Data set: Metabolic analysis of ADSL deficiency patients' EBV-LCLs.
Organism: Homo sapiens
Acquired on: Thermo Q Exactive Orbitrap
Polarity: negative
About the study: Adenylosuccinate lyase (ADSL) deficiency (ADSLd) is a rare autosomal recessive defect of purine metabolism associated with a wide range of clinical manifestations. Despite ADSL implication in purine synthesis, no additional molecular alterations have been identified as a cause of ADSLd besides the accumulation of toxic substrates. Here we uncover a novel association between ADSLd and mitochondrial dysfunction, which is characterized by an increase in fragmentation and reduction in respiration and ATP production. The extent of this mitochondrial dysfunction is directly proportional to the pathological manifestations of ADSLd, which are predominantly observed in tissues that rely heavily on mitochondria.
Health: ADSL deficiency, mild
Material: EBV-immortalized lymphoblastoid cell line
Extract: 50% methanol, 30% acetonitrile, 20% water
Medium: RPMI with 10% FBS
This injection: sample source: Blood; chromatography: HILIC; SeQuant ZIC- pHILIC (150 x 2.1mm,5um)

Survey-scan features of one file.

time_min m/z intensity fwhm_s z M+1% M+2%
12.96 87.009 3.2e5 49 - - -
12.96 142.051 2.6e5 394 - - -
12.96 88.004 8.0e4 334 - - -
12.96 254.875 7.1e4 53 - - -
12.96 335.102 6.4e4 59 - - -
12.96 109.041 5.9e4 20 - - -
12.96 178.894 5.5e4 17 - - -
12.96 128.072 4.9e4 11 - - -
12.98 115.040 4.7e5 9 1 7 -
12.98 330.902 6.9e4 30 - - -
12.98 275.872 6.7e4 32 - - -
12.98 176.896 6.0e4 19 - - -
13.00 146.046 8.3e4 42 - - -
13.00 108.022 5.9e4 15 - - -
13.00 180.981 5.0e4 33 - - -
13.02 129.092 5.7e5 176 - - -
13.02 305.069 3.0e5 13 2 27 -
13.02 380.852 9.2e4 66 - - -
13.02 219.167 8.3e4 6 - - -
13.02 352.851 8.2e4 37 - - -
13.02 90.028 6.4e4 198 - - -
13.04 611.146 3.2e5 11 1 24 -
13.04 220.976 7.6e4 37 - - -
13.04 207.103 7.5e4 153 - - -
13.04 387.045 7.4e4 6 - - -
13.06 289.068 3.0e5 9 - - -
13.06 236.024 2.9e5 10 - - -
13.06 271.057 6.3e4 9 - - -
13.06 312.891 6.1e4 33 - - -
13.06 196.976 5.7e4 41 - - -
13.06 193.024 5.2e4 61 - - -
13.06 140.966 4.8e4 9 - - -
13.08 73.029 4.0e5 5 - - -
13.08 186.965 6.2e4 19 - - -
13.10 88.988 2.7e5 38 - - -
13.10 157.051 1.4e5 286 - - -
13.10 229.072 7.2e4 95 - - -
13.10 193.035 6.1e4 44 - - -
13.13 219.187 9.4e4 28 - - -
13.13 163.025 6.5e4 32 - - -
